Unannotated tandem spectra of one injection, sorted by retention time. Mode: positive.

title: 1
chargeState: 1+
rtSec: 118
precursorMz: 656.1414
mass_to_charge: [76.0218, 97.0266, 136.0631, 137.0457, 138.0454, 162.0212, 179.0494, 233.0621, 308.0908, 309.0943, 310.0855, 349.0575]
height: [69, 99, 54, 999, 60, 90, 470, 80, 677, 117, 55, 92]

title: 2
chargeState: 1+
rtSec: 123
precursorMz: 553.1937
mass_to_charge: [76.0205, 130.0498, 162.0216, 163.0259, 179.0488, 180.0526, 181.0432, 233.0583, 291.0641, 308.0913, 309.0922, 310.0857]
height: [270, 71, 268, 49, 999, 136, 48, 309, 54, 704, 191, 72]

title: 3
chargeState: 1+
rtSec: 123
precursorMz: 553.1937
mass_to_charge: [76.0207, 116.0159, 144.0101, 162.0213, 164.0180, 179.0492, 180.0549, 181.0464, 233.0597, 291.0637, 308.0916, 309.0939, 310.0877]
height: [211, 40, 42, 261, 42, 999, 116, 98, 174, 45, 784, 123, 52]

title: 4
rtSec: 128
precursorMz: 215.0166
mass_to_charge: [86.0967, 101.1098, 112.0747, 197.0417, 215.0163]
height: [18, 15, 36, 31, 999]

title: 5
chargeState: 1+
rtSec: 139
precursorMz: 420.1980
mass_to_charge: [60.0433, 74.0593, 98.0597, 116.0692, 126.0535, 130.0512, 138.0560, 144.0662, 145.0677, 168.0629, 186.0751, 187.0769, 192.0327, 199.1074, 204.0868, 214.0153, 217.1185, 218.1207, 241.0245, 259.0359, 260.0213, 349.0742]
height: [100, 44, 52, 286, 323, 47, 139, 183, 65, 106, 190, 52, 184, 75, 101, 71, 999, 116, 56, 260, 103, 61]

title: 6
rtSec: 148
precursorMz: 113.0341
mass_to_charge: [68.9955, 69.0683, 70.0301, 74.9324, 83.0824, 95.0243, 113.0346]
height: [26, 37, 37, 29, 12, 26, 999]

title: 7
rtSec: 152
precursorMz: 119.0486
mass_to_charge: [55.0533, 91.0522, 95.0480, 101.0144, 119.0481]
height: [20, 168, 35, 22, 999]

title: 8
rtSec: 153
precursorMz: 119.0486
mass_to_charge: [91.0542, 92.0562, 93.0695, 119.0480]
height: [157, 21, 21, 999]

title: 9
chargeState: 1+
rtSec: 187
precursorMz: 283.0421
mass_to_charge: [70.0637, 86.0065, 86.0580, 108.0113, 132.0115, 134.0055, 136.0615, 152.0377, 153.0404, 154.0340, 156.0038]
height: [106, 80, 55, 118, 537, 103, 109, 999, 79, 90, 49]

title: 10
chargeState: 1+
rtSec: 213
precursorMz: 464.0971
mass_to_charge: [76.0205, 111.0043, 116.0126, 126.0533, 130.0516, 137.0680, 144.0102, 157.0125, 158.0235, 162.0218, 163.0248, 164.0210, 179.0487, 180.0512, 188.9863, 232.0291, 233.0330, 233.0496, 234.0273, 247.0663, 335.0593, 389.0634]
height: [598, 163, 81, 136, 523, 80, 225, 496, 199, 999, 159, 188, 559, 78, 119, 509, 88, 127, 131, 79, 167, 475]

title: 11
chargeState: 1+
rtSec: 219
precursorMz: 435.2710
mass_to_charge: [60.0803, 85.0269, 159.0652, 162.0213, 204.0310, 218.1391, 219.1441, 361.0673]
height: [50, 212, 103, 81, 46, 999, 115, 54]

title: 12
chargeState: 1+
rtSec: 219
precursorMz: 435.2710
mass_to_charge: [60.0801, 85.0267, 159.0672, 162.0231, 218.1389, 219.1424]
height: [50, 111, 43, 80, 999, 117]

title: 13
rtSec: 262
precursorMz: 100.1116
mass_to_charge: [56.9642, 58.0624, 60.9857, 72.9382, 72.9859, 83.0840, 100.1117]
height: [7, 25, 40, 21, 10, 29, 999]

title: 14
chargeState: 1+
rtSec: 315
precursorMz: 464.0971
mass_to_charge: [58.9964, 76.0199, 114.0695, 120.0643, 136.0567, 144.0118, 157.0135, 158.0114, 162.0210, 179.0480, 180.0538, 187.0529, 233.0587, 291.0641, 335.0480, 374.9943, 389.0583]
height: [58, 298, 41, 57, 57, 103, 243, 68, 523, 999, 114, 63, 169, 46, 44, 62, 87]

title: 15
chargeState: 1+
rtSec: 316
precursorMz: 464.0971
mass_to_charge: [76.0196, 77.0235, 116.0167, 142.0319, 144.0144, 145.0588, 157.0118, 162.0220, 163.0236, 179.0483, 180.0491, 181.0439, 220.9232, 233.0600, 235.0542, 245.0555, 308.0946, 335.0607, 389.0685]
height: [500, 75, 121, 70, 45, 54, 191, 576, 136, 999, 110, 79, 69, 355, 60, 103, 114, 72, 115]

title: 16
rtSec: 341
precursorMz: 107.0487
mass_to_charge: [77.0381, 79.0529, 81.0641, 107.0484]
height: [18, 120, 7, 999]

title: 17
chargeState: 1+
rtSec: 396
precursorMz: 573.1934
mass_to_charge: [179.1533, 186.0750, 223.1416, 251.1366, 268.0848, 334.1275, 336.1488, 379.1457, 397.1611, 398.1653, 399.1654, 555.1918, 573.1898]
height: [72, 47, 181, 157, 46, 60, 49, 47, 999, 267, 217, 47, 273]

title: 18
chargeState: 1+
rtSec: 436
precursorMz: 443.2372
mass_to_charge: [89.0602, 133.0867, 146.0585, 188.0703, 189.0762, 205.0965, 206.1015, 239.1496]
height: [192, 155, 46, 999, 121, 342, 55, 108]

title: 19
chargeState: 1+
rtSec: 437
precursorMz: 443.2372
mass_to_charge: [84.0805, 89.0575, 133.0865, 144.0777, 151.0983, 188.0704, 189.0752, 205.0989, 206.0995, 239.1487, 243.0460]
height: [43, 184, 118, 42, 46, 999, 143, 404, 72, 134, 45]

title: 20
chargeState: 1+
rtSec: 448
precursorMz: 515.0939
mass_to_charge: [87.0539, 113.0415, 130.0516, 136.0613, 162.0176, 174.0217, 177.0319, 179.0470, 189.9972, 199.0720, 208.0068, 210.0239, 211.9881, 231.0430, 232.0426, 283.0248, 285.0242, 337.0443, 386.0525, 387.0494, 388.0423, 440.0645]
height: [108, 115, 583, 148, 189, 293, 257, 717, 332, 110, 152, 294, 225, 383, 140, 400, 141, 115, 999, 159, 291, 399]

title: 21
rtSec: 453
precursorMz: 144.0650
mass_to_charge: [56.0495, 57.0715, 61.0101, 98.0575, 104.0526, 105.0538, 117.9335, 126.9663, 144.0652]
height: [34, 33, 19, 56, 167, 37, 30, 22, 999]

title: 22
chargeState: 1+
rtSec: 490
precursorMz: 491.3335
mass_to_charge: [85.0283, 187.0959, 246.1712, 247.1737]
height: [112, 52, 999, 144]

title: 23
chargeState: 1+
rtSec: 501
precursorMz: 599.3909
mass_to_charge: [84.0816, 102.0560, 115.0376, 123.1178, 166.1612, 184.1701, 185.0949, 185.1707, 202.1087, 216.1229, 217.1174, 228.1307, 240.1711, 242.1429, 284.1883, 298.2030, 300.2131, 302.1978, 385.2654, 386.2651, 499.2979, 599.3908]
height: [88, 26, 58, 107, 25, 450, 64, 65, 40, 230, 61, 26, 26, 54, 22, 268, 36, 120, 133, 23, 70, 999]

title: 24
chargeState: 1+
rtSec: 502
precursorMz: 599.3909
mass_to_charge: [81.0680, 95.0210, 115.0823, 124.1196, 159.0637, 166.1590, 176.0860, 184.1688, 185.1754, 186.1752, 202.1087, 216.1221, 217.1235, 298.1999, 302.1372, 302.1940, 325.1920, 368.2538, 385.2731, 499.2986, 500.2988, 599.3889]
height: [33, 30, 43, 33, 33, 52, 37, 656, 69, 32, 34, 306, 47, 141, 33, 68, 31, 33, 58, 113, 43, 999]

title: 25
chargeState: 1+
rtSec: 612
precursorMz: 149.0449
mass_to_charge: [73.0457, 75.0258, 115.0050, 133.0135, 134.0164, 135.0049, 149.0422]
height: [269, 212, 66, 999, 141, 45, 242]

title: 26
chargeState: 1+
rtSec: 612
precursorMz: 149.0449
mass_to_charge: [73.0459, 75.0254, 116.9963, 133.0136, 134.0134, 135.0087, 135.9999, 149.0428]
height: [109, 160, 47, 999, 94, 74, 51, 147]

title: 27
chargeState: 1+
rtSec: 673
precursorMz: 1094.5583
mass_to_charge: [104.0482, 129.1021, 242.1901, 245.0965, 247.0873, 258.1347, 275.1724, 277.1342, 344.1638, 364.1501, 388.2512, 389.2543, 413.1800, 431.1964, 535.3253, 542.2299, 560.2371, 707.3003, 708.2979, 820.3881, 1084.7025, 1094.5564]
height: [52, 77, 39, 104, 30, 34, 122, 28, 95, 32, 53, 55, 76, 33, 65, 110, 110, 118, 45, 38, 34, 999]

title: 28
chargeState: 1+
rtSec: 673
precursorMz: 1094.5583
mass_to_charge: [104.0516, 129.1013, 186.0778, 245.0956, 275.1693, 316.1674, 319.1470, 344.1674, 345.1679, 413.1830, 431.2035, 535.3311, 542.2253, 543.2314, 560.2334, 561.2416, 664.3627, 707.3072, 708.3138, 1077.5258, 1077.8567, 1094.5549]
height: [43, 66, 32, 109, 170, 35, 30, 100, 42, 36, 35, 55, 189, 45, 60, 39, 48, 163, 73, 42, 30, 999]

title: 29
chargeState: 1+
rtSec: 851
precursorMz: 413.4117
mass_to_charge: [58.0639, 119.0860, 230.2490, 231.2508]
height: [133, 109, 999, 159]

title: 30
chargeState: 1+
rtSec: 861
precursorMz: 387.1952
mass_to_charge: [57.0691, 71.0490, 83.0482, 91.0518, 101.0584, 175.0145, 224.9606, 231.0802, 275.0676, 331.1328, 332.1336, 387.1940]
height: [154, 95, 222, 46, 118, 512, 53, 136, 209, 999, 198, 53]

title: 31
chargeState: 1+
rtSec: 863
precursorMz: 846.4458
mass_to_charge: [119.0851, 120.0881, 135.0800, 281.1385, 415.2130, 416.2148]
height: [999, 83, 221, 85, 413, 131]

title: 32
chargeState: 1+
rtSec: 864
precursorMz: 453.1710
mass_to_charge: [60.0787, 89.0597, 104.1083, 107.0797, 110.0494, 133.0855, 147.1224, 171.0763, 175.1094, 184.0706, 203.1279, 211.1461, 219.1758, 293.2015, 391.2524, 453.1657]
height: [83, 81, 70, 60, 192, 104, 101, 122, 158, 57, 82, 180, 76, 73, 110, 999]

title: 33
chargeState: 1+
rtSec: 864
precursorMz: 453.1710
mass_to_charge: [59.0471, 89.0597, 201.1676, 234.1229, 271.2181, 282.2817, 352.2361, 383.1541, 453.1666]
height: [55, 229, 98, 47, 35, 103, 46, 74, 999]

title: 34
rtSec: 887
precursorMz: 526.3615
mass_to_charge: [55.0524, 101.0948, 184.0751, 189.1485, 347.2053, 385.2699, 386.2745, 526.3619]
height: [7, 7, 14, 16, 16, 21, 7, 999]

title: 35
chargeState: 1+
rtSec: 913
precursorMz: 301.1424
mass_to_charge: [57.0704, 58.0737, 71.0838, 90.0560, 120.0681, 143.0840, 258.1729]
height: [616, 939, 842, 999, 363, 642, 210]

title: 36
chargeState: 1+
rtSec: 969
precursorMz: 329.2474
mass_to_charge: [67.0545, 81.0673, 83.0844, 91.0544, 93.0693, 107.0843, 109.1012, 119.0830, 131.0839, 133.1012, 145.1037, 147.1161, 149.1269, 150.0274, 153.0879, 163.1424, 175.1482, 207.1382, 215.1751, 221.1505, 283.2020, 329.2523]
height: [390, 551, 348, 509, 409, 335, 327, 358, 361, 420, 308, 699, 325, 310, 519, 705, 513, 320, 329, 394, 335, 999]

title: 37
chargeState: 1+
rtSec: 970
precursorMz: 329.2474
mass_to_charge: [57.0688, 67.0548, 81.0697, 93.0695, 105.0714, 119.0880, 121.1008, 131.0831, 133.1012, 143.0853, 145.1050, 147.1217, 153.0956, 161.1329, 163.1457, 173.1323, 211.1520, 213.1663, 215.1801, 273.1921, 311.2426, 329.2523]
height: [399, 255, 304, 350, 332, 521, 326, 438, 244, 327, 348, 244, 336, 329, 295, 515, 257, 335, 426, 249, 252, 999]

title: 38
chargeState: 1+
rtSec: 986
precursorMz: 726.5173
mass_to_charge: [69.0681, 71.0839, 86.0959, 133.1009, 146.9821, 184.0740, 337.2714, 363.2784, 364.2833, 521.4547, 522.4550, 543.4363, 543.4949, 544.4371, 585.5212, 667.4261, 667.4822, 668.4349, 668.4878, 669.4299, 726.5072]
height: [41, 49, 402, 41, 527, 999, 129, 82, 50, 92, 49, 330, 109, 73, 47, 247, 207, 136, 51, 58, 315]

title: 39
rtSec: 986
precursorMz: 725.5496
mass_to_charge: [119.0837, 330.2767, 361.2707, 362.2755, 363.2887, 364.2629, 365.2612, 484.2897, 496.7759, 543.4515, 573.5764, 583.5078, 666.4678, 725.5500]
height: [20, 7, 12, 14, 10, 9, 7, 8, 9, 7, 7, 6, 10, 999]

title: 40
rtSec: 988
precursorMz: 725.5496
mass_to_charge: [117.0669, 129.0544, 203.1768, 361.2750, 362.2741, 364.2644, 403.3460, 542.4949, 583.5049, 642.8846, 666.4768, 666.4948, 725.5507]
height: [15, 11, 6, 39, 15, 30, 7, 17, 10, 6, 18, 16, 999]

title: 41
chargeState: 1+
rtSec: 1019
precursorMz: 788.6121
mass_to_charge: [57.0692, 59.0485, 101.0948, 115.1111, 117.0903, 173.1545, 184.0737, 185.0765, 651.5326]
height: [41, 483, 42, 194, 95, 185, 999, 78, 52]

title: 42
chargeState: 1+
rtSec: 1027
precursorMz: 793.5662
mass_to_charge: [81.0672, 86.0967, 95.0879, 104.1056, 109.0996, 124.9952, 133.0956, 184.0734, 185.0806, 257.1420, 397.3256, 509.4119, 613.4679, 652.5322, 653.5419, 654.5436, 704.4528, 735.4617, 735.5371, 736.4517, 737.4699, 793.5661]
height: [34, 86, 21, 24, 30, 21, 26, 362, 33, 27, 23, 25, 36, 76, 103, 32, 36, 48, 22, 23, 83, 999]

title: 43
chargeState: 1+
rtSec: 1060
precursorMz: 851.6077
mass_to_charge: [86.0949, 117.1158, 121.1059, 131.0839, 132.0767, 147.1091, 176.1319, 184.0731, 230.2512, 260.2106, 348.2668, 355.0745, 371.1609, 669.4774, 670.4846, 671.5021, 793.4860, 794.4639, 794.5720, 795.4753, 835.5694, 851.6053]
height: [59, 17, 28, 22, 17, 15, 17, 148, 22, 14, 16, 13, 14, 31, 23, 18, 12, 19, 19, 24, 11, 999]

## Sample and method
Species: Homo sapiens
Mass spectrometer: 6545 Q-TOF LC/MS
Material: lung cancer cell lysate
Strain: A549
Data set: Metabolomics Workbench ST001610 - GNPS Control (DMSO 0.1%; v/v) and 10 uM DRB18 treated A549 lung cancer cells in vitro for 48 hours
